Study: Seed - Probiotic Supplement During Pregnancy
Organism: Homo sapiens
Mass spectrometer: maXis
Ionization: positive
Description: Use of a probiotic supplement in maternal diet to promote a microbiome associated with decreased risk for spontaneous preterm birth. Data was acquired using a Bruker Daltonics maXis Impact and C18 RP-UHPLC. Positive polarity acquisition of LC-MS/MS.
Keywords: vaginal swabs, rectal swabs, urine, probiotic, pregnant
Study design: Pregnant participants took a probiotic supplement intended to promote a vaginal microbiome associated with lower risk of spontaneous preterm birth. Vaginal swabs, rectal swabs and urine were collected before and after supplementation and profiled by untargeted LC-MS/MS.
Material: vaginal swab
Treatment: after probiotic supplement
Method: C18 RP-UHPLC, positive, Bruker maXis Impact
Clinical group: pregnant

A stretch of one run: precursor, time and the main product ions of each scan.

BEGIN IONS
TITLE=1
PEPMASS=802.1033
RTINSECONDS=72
181.084 100
182.087 14
183.100 49
184.102 4
644.013 8
END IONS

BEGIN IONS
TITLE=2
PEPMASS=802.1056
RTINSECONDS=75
179.065 3
181.083 100
182.087 11
183.100 58
622.033 3
644.013 14
END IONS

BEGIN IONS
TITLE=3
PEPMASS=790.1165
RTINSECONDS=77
83.022 15
109.060 5
169.095 100
170.097 6
644.007 34
645.019 8
711.917 4
END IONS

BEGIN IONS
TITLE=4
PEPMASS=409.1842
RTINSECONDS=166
391.196 12
407.191 5
409.183 100
END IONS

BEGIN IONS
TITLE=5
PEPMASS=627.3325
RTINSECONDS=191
395.978 6
477.992 11
542.011 16
561.027 5
567.238 7
567.301 84
568.294 10
624.035 100
625.034 26
END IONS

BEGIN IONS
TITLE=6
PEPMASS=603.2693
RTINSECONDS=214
209.049 8
227.059 73
228.064 9
245.070 52
246.076 4
255.059 5
263.080 28
337.113 3
395.203 6
415.165 100
416.171 21
417.165 4
452.262 4
END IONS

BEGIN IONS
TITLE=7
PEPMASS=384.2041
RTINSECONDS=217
158.996 7
189.044 6
384.205 100
END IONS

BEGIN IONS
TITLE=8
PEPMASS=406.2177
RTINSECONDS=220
131.048 3
403.713 6
406.218 100
END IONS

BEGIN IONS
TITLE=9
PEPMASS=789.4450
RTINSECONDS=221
789.335 3
789.446 100
END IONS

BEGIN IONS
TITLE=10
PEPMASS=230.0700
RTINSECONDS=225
77.039 10
100.991 6
105.034 57
106.037 6
117.001 7
145.017 8
147.983 11
149.060 18
160.991 100
161.995 6
165.993 6
179.001 52
197.012 19
215.022 6
END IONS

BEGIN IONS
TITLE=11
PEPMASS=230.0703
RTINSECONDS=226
95.049 10
100.991 8
105.033 99
117.000 9
145.017 8
147.983 13
149.060 32
150.061 6
160.991 100
163.028 8
165.997 6
179.001 63
184.006 5
197.014 30
END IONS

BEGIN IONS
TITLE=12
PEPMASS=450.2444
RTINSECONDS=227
189.042 5
233.078 6
425.223 6
450.244 100
END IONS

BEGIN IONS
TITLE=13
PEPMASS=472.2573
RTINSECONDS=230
133.086 4
179.005 2
233.078 3
261.109 1
263.123 1
469.251 4
469.749 2
472.256 100
END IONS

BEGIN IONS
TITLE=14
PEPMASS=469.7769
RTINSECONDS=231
467.259 100
END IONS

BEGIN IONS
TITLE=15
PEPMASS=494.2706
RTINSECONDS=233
491.255 2
494.270 100
END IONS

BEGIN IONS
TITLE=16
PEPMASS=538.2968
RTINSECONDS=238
89.059 1
144.078 1
337.108 1
535.295 2
538.297 100
END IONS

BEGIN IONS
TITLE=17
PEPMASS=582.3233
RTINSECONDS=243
337.099 1
579.306 1
579.800 1
582.322 100
END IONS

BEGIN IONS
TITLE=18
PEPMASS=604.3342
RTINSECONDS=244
89.063 1
133.088 1
144.078 1
177.116 1
601.332 2
601.827 1
602.330 1
604.335 100
END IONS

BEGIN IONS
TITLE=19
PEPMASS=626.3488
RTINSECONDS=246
541.007 10
559.021 4
623.031 100
624.034 28
626.349 62
END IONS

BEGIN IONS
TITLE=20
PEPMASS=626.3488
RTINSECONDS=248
478.988 4
540.010 3
541.010 9
559.016 3
622.032 3
623.032 100
624.034 30
626.349 11
END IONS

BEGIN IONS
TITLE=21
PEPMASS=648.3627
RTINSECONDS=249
89.061 5
337.104 48
338.106 6
648.363 100
END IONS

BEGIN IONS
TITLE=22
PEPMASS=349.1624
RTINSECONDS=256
270.473 35
333.209 50
349.163 100
END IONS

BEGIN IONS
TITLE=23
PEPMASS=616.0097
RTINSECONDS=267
89.059 32
133.089 36
135.002 16
166.094 15
177.112 31
261.107 17
333.947 15
413.976 29
475.995 40
477.991 33
540.006 75
558.022 32
614.339 24
616.010 100
END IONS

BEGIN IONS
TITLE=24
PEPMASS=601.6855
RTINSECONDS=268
261.109 27
262.113 6
365.135 100
366.138 19
601.678 7
END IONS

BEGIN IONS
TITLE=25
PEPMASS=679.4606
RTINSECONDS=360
311.129 4
337.107 4
365.138 3
594.247 3
677.450 2
679.461 100
END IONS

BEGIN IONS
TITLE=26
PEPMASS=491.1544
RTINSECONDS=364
105.034 72
106.037 6
149.060 100
150.063 10
160.992 29
179.002 14
197.013 8
249.044 15
267.055 11
334.096 96
335.099 10
371.081 24
475.107 63
476.111 18
END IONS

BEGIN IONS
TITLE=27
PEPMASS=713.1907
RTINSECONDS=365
149.060 4
249.044 4
267.056 3
337.104 15
338.108 7
371.080 9
399.076 100
400.079 22
401.083 4
417.087 16
END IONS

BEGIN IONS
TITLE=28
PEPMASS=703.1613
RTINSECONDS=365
149.060 9
160.991 9
179.002 4
249.044 9
267.054 6
389.047 100
390.050 22
391.044 33
392.047 6
407.058 73
408.059 14
409.054 26
410.057 4
END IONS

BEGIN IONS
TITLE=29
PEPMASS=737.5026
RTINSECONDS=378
337.104 2
737.503 100
END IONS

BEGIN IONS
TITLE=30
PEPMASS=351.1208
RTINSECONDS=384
142.935 3
223.133 3
225.152 12
243.165 9
261.172 4
269.179 6
287.187 5
351.121 100
END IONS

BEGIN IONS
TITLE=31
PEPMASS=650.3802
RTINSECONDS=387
337.104 100
338.105 13
457.206 4
624.687 4
650.377 7
END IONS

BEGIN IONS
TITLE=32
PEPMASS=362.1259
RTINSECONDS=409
105.033 100
106.037 6
160.991 36
163.075 50
164.077 5
179.001 20
197.011 9
243.098 15
END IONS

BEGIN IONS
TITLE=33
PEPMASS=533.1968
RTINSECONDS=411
105.033 79
160.991 16
163.075 97
164.078 11
179.001 10
283.025 9
301.107 24
362.125 49
381.099 43
382.102 11
399.110 30
503.134 100
504.137 29
521.144 12
END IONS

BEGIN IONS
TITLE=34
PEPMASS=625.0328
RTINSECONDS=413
393.970 3
477.987 5
540.004 13
558.015 3
622.026 100
623.029 20
625.031 26
END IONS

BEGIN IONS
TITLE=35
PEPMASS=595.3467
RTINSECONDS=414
89.060 2
121.066 2
124.081 1
133.085 3
144.079 1
177.112 2
291.231 1
407.202 2
451.230 2
495.257 1
551.319 1
593.340 7
593.674 7
595.345 100
END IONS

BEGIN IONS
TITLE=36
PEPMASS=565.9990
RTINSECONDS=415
89.060 3
121.065 3
124.081 1
133.086 4
144.078 1
147.081 1
233.070 1
247.206 2
407.207 1
451.231 2
495.262 1
563.992 13
564.324 7
565.997 100
END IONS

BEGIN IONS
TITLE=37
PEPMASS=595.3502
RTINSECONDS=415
89.060 2
121.066 1
133.086 2
165.094 1
177.113 1
233.069 1
407.207 1
517.370 2
551.323 3
551.653 1
551.998 1
593.344 9
593.678 5
595.349 100
END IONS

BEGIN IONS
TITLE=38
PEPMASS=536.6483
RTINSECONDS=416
89.060 3
121.065 3
133.086 5
177.113 2
233.073 2
331.170 2
407.202 2
451.233 4
495.265 2
534.339 3
534.640 20
534.840 2
534.975 14
536.646 100
END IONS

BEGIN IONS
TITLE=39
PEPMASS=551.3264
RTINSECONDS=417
89.060 3
121.065 3
133.086 4
144.079 2
177.115 3
247.209 2
407.204 2
419.230 2
451.237 2
495.270 2
507.296 3
549.320 11
549.653 10
551.325 100
END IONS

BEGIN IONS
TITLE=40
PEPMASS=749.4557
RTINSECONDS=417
89.060 1
102.069 1
121.065 1
133.087 2
144.077 1
147.082 1
177.114 1
247.208 1
291.235 1
746.443 1
746.948 1
747.447 1
749.452 100
END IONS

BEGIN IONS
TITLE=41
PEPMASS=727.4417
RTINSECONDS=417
89.060 1
121.066 1
133.087 2
177.114 1
247.207 1
291.235 1
724.432 1
724.930 1
727.440 100
END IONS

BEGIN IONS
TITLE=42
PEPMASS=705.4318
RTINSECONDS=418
89.061 1
121.067 1
133.088 2
177.115 1
247.209 1
291.236 1
365.141 1
702.420 1
702.919 1
705.430 100
END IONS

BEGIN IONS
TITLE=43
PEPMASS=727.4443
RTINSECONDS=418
89.062 1
133.087 2
177.114 1
247.209 1
291.233 1
661.404 1
724.437 1
724.935 1
727.443 100
END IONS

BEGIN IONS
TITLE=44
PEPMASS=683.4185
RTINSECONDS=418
89.061 1
121.067 1
133.088 2
177.114 1
247.210 1
291.235 1
680.409 1
680.910 1
683.416 100
END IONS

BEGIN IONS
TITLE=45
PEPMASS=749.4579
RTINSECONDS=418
89.061 1
124.081 1
133.087 2
247.206 1
683.415 4
683.917 2
684.414 1
691.395 1
705.430 1
705.933 1
746.446 2
746.944 1
747.455 1
749.456 100
END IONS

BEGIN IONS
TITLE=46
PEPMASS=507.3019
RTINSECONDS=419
73.030 3
133.087 4
166.093 3
196.087 3
233.075 4
277.102 4
287.145 3
297.113 3
407.210 3
419.231 5
504.296 3
504.370 4
505.300 25
507.305 100
END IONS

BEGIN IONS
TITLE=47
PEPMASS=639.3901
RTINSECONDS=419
89.061 1
121.066 1
124.082 1
133.088 2
177.114 1
247.209 1
596.332 1
636.382 2
636.880 1
637.385 1
639.389 100
END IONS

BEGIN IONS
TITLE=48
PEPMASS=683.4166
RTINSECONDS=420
89.061 1
133.087 1
177.116 1
247.207 1
291.236 1
617.375 1
617.876 1
680.406 1
680.910 1
683.416 100
END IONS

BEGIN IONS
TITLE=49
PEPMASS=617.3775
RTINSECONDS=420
89.061 1
121.066 1
133.088 1
177.114 1
247.209 1
393.975 1
455.992 1
475.998 1
477.993 1
540.013 3
558.022 1
614.367 2
614.867 1
617.376 100
END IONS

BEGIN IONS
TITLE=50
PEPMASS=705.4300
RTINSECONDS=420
89.061 1
121.066 1
133.088 2
147.084 1
247.213 1
365.143 1
639.386 1
639.891 1
647.373 1
702.420 1
702.918 1
703.088 1
703.417 1
705.429 100
END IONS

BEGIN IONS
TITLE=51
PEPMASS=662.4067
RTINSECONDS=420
89.062 2
121.067 2
133.088 4
177.114 2
247.209 2
291.235 2
595.361 3
595.865 2
659.396 2
662.405 100
END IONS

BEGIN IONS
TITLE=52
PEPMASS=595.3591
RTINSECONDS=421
89.061 1
121.065 1
133.086 1
247.207 1
592.350 2
592.849 1
593.352 1
595.358 100
END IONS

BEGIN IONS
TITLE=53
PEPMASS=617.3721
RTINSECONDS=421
133.087 1
247.206 1
393.973 1
413.977 1
415.976 1
455.992 1
475.996 2
477.991 3
540.008 7
558.018 2
614.360 2
614.861 1
615.364 1
617.371 100
END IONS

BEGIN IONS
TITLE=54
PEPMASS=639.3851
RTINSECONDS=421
89.061 1
133.087 1
177.114 1
247.207 1
291.231 1
365.137 1
573.347 1
573.846 1
636.377 2
636.877 1
637.376 1
639.385 100
END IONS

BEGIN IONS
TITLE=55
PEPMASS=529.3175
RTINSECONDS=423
89.060 1
121.066 1
133.087 1
147.081 1
165.091 1
199.094 1
247.203 1
271.152 1
287.151 1
466.246 1
526.308 3
526.812 2
527.310 1
529.316 100
END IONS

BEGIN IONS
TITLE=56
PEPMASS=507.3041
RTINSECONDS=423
89.061 1
121.065 3
133.085 1
147.079 1
177.111 1
199.095 1
247.205 1
271.154 1
463.248 1
464.247 1
504.296 3
504.790 3
505.291 2
507.303 100
END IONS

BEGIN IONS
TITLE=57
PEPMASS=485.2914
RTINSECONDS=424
121.064 4
133.083 1
141.054 1
155.069 2
200.104 1
243.122 2
247.210 1
271.153 1
422.220 1
451.225 1
482.279 4
482.779 3
483.279 1
485.290 100
END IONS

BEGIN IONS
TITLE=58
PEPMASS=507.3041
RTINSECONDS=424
89.061 1
121.061 1
133.083 2
243.113 1
287.143 2
375.197 1
407.215 1
419.227 1
435.220 1
463.257 1
504.296 3
504.798 3
505.301 2
507.304 100
END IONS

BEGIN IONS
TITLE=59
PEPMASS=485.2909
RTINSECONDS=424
121.063 1
133.087 1
155.067 1
186.087 1
233.072 2
247.207 2
271.150 2
287.141 1
341.308 2
375.200 1
482.280 4
482.778 2
483.285 1
485.290 100
END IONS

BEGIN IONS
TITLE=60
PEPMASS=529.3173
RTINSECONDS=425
89.059 1
121.066 3
133.086 3
341.308 2
526.297 2
526.643 5
526.805 2
526.978 4
527.307 3
529.317 100
END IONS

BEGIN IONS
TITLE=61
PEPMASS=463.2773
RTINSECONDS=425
85.102 3
93.070 3
171.061 2
177.113 3
199.095 4
214.116 3
277.091 3
375.199 5
397.168 3
419.230 2
460.271 6
460.772 8
461.270 4
463.276 100
END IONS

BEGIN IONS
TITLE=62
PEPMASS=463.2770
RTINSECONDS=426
199.094 9
375.194 7
379.171 6
391.211 5
397.170 7
433.184 9
460.265 11
463.279 100
END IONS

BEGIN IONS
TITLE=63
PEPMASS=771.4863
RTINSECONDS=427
165.095 1
166.096 1
734.439 3
734.949 2
735.464 1
771.486 100
END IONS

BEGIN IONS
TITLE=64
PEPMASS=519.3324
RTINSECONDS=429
517.372 100
519.332 68
END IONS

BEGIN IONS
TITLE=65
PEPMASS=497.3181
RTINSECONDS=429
121.067 2
133.088 4
177.111 2
233.072 2
379.164 4
385.180 2
397.175 8
415.183 7
433.192 5
477.298 2
494.316 2
494.811 2
495.308 3
497.319 100
END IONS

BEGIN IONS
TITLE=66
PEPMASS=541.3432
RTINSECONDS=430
89.061 2
133.088 2
177.111 1
211.120 1
379.165 1
385.180 1
397.173 2
538.338 1
538.838 2
539.350 2
539.654 1
541.346 100
END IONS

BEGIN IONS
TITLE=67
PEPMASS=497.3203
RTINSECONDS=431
71.082 1
102.069 1
133.086 2
144.079 1
177.109 1
379.165 3
385.176 1
397.170 2
415.185 3
433.196 2
494.305 4
494.815 3
495.309 2
497.319 100
END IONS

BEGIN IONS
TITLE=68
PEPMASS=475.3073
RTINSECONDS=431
89.060 2
413.139 2
472.288 3
472.793 2
473.346 67
475.305 100
END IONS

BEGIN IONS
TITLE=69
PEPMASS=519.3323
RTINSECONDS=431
144.077 1
147.081 1
385.173 2
395.135 2
431.156 2
463.309 1
516.322 3
516.822 3
517.371 34
519.332 100
END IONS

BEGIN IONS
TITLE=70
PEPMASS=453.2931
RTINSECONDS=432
89.060 2
317.327 2
385.177 7
386.181 3
450.280 2
450.786 7
453.292 100
END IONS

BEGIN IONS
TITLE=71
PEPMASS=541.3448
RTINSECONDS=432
89.059 2
102.071 1
133.085 1
165.091 1
177.115 1
397.168 2
415.185 1
538.836 2
539.314 2
541.346 100
END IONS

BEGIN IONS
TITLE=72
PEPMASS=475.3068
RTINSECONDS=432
189.044 1
336.195 1
393.127 1
395.121 1
397.169 1
449.169 1
472.299 4
472.793 2
473.344 30
473.798 1
475.305 100
END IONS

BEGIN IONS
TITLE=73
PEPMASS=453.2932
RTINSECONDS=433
89.060 2
133.087 4
233.071 2
385.178 3
386.173 2
450.287 7
450.790 3
453.291 100
END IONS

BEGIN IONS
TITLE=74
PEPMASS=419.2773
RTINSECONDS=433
105.032 1
127.037 1
293.140 2
301.141 8
335.188 3
353.198 2
379.163 5
397.174 3
415.184 5
419.277 100
END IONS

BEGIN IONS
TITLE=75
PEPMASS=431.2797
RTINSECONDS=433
89.062 5
133.089 5
311.297 5
331.195 4
428.268 7
428.767 6
429.322 45
431.279 100
END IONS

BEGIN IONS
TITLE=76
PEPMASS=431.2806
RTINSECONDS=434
89.060 3
133.088 4
233.075 7
428.275 9
428.768 3
429.314 20
431.278 100
END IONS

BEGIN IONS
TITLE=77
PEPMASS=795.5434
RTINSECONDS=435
793.529 1
795.544 100
END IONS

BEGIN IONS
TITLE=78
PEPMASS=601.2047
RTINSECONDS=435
89.061 2
163.074 1
171.044 1
233.079 19
234.082 2
261.110 2
381.096 17
382.098 4
421.127 1
479.169 15
480.171 7
481.173 1
563.865 1
601.204 100
END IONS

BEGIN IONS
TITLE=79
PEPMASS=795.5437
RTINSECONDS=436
795.544 100
END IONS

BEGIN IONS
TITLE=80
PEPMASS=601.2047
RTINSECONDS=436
233.078 30
234.082 4
381.095 25
382.098 6
479.168 16
480.168 3
481.174 1
601.204 100
END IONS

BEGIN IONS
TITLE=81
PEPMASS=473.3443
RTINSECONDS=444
89.060 1
473.345 100
END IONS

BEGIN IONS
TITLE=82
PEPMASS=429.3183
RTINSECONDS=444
406.259 1
429.319 100
END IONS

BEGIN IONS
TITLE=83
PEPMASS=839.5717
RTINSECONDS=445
837.560 1
839.570 100
END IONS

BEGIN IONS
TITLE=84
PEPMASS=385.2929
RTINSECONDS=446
189.042 5
233.069 6
303.115 3
324.321 3
383.330 3
385.293 100
END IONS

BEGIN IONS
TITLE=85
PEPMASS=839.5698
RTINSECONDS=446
707.490 1
723.453 1
837.544 1
839.571 100
END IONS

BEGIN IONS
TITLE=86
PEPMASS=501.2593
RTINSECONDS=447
215.045 19
315.062 3
327.133 4
343.128 5
345.145 4
371.124 9
399.189 8
401.206 7
427.185 8
445.196 24
446.201 5
497.820 3
498.326 4
501.258 100
END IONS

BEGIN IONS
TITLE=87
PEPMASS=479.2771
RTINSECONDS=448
137.000 44
147.020 4
173.000 7
191.010 12
193.064 7
200.994 11
219.006 100
220.011 8
237.015 6
275.068 5
293.078 6
349.141 5
476.309 5
477.319 7
END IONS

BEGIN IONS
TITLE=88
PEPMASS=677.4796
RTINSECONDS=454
184.075 7
337.102 2
365.141 2
619.438 2
675.393 2
677.479 100
END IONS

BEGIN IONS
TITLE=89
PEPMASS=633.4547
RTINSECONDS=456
325.201 2
337.099 1
575.405 3
633.453 100
END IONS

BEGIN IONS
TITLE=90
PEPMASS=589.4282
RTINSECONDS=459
547.354 2
587.419 1
589.428 100
END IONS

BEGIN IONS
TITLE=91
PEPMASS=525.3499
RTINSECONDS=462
339.288 4
525.352 100
END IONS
